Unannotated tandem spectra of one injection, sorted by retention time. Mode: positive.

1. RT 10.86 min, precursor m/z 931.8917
mz,intensity
576.508,15
601.518,32
602.523,55
603.536,33
604.539,63
606.554,16
629.551,30
630.554,65
631.567,47
632.570,99
633.582,46
634.586,100
658.585,22
914.825,31

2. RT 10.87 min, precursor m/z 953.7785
mz,intensity
102.128,4
871.771,100
953.778,70

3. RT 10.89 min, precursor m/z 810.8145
mz,intensity
184.073,26
369.353,3
370.356,3
509.496,4
523.471,3
537.523,100
551.503,14
565.555,9
750.580,18
793.760,10

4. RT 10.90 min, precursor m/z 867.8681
mz,intensity
253.253,3
578.690,2
579.533,76
580.537,100
865.048,3

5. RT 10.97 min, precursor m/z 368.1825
mz,intensity
88.113,100
89.116,10
101.062,10
102.130,89
183.112,14
238.982,26
239.154,16
247.900,21
280.100,17
281.109,28
281.150,6
281.221,19
307.965,24
351.236,53

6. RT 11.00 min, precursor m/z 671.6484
mz,intensity
135.118,3
147.117,2
149.133,2
161.133,2
162.135,2
216.184,3
217.189,3
245.222,3
303.230,2
369.352,22
370.355,77
371.359,100
372.361,43
671.640,63

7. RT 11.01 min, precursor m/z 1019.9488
mz,intensity
243.210,1
369.352,40
651.611,1
731.660,1
737.702,3
937.821,17
961.828,1
1019.952,100

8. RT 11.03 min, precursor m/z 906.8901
mz,intensity
549.486,4
551.505,2
577.521,24
579.536,12
605.552,100
607.567,65
633.583,32
635.596,4
889.825,2

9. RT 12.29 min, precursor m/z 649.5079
mz,intensity
88.112,15
562.402,100
632.448,3

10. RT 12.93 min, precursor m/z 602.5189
mz,intensity
88.113,100
89.061,3
133.084,7
212.117,17
385.319,4
413.259,2
415.254,3
416.259,12
417.263,15
525.221,2
537.248,2
555.263,2
585.440,13

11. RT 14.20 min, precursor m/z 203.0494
mz,intensity
60.047,2
60.084,1
82.998,24
101.008,19
101.949,5
102.091,11
102.128,19
111.004,2
143.018,3
143.033,2
143.055,27
161.093,2
173.106,1
203.052,100

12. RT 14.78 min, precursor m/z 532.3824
mz,intensity
55.020,2
115.021,3
143.015,25
161.027,3
277.216,2
329.214,32
347.224,2
403.231,3
515.357,8
515.413,100
532.385,39

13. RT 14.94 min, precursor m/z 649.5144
mz,intensity
88.113,16
562.404,100
632.428,4

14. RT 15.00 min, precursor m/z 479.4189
mz,intensity
88.113,100
89.116,23

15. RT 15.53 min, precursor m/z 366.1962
mz,intensity
88.113,59
201.046,13
203.054,3
204.055,2
279.093,100
366.200,32

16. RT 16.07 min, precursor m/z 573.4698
mz,intensity
59.062,16
88.113,2
383.316,1
384.323,1
413.269,2
415.279,2
453.181,3
513.187,2
513.224,3
513.244,2
538.484,1
538.500,3
556.411,1
573.465,100

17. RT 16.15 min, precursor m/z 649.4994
mz,intensity
88.113,14
562.403,100

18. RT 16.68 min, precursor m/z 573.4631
mz,intensity
59.063,14
88.113,2
356.291,2
413.267,2
415.272,5
453.189,3
453.211,1
513.177,1
513.208,1
513.238,3
513.271,1
538.487,1
556.425,1
573.464,100

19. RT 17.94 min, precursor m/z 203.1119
mz,intensity
82.998,98
83.021,2
83.034,3
101.008,81
101.950,3
111.001,3
119.018,3
143.018,9
143.031,5
143.055,100
161.065,5
203.112,44

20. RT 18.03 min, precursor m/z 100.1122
mz,intensity
53.040,5
55.057,100
83.087,89
100.114,93

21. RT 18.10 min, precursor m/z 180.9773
mz,intensity
61.067,60
79.076,7
98.975,19
102.968,7
103.112,21
105.032,7
121.123,100
123.082,5
139.061,3
139.085,7
140.002,6
152.063,4
163.026,8
180.978,65

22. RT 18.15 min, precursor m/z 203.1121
mz,intensity
82.998,98
101.008,73
102.092,2
111.004,3
143.019,16
143.055,100
161.066,5
186.117,2
203.112,40

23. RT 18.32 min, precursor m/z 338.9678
mz,intensity
98.975,29
158.995,40
159.032,17
174.938,7
180.979,7
216.984,4
218.930,5
219.017,15
219.053,20
219.090,9
256.964,62
257.002,4
279.076,6
338.968,100

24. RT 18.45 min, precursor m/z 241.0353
mz,intensity
85.040,2
98.976,10
127.087,3
128.089,3
180.978,100
181.015,4
199.145,2
241.034,6

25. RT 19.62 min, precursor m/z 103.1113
mz,intensity
60.047,100
60.083,68
61.049,76
61.067,21
61.086,85

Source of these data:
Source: Rattus norvegicus
Study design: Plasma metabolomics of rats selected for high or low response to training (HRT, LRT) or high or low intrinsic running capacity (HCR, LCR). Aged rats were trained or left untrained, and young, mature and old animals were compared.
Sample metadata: material: plasma; method: RP LC-QTOF
Data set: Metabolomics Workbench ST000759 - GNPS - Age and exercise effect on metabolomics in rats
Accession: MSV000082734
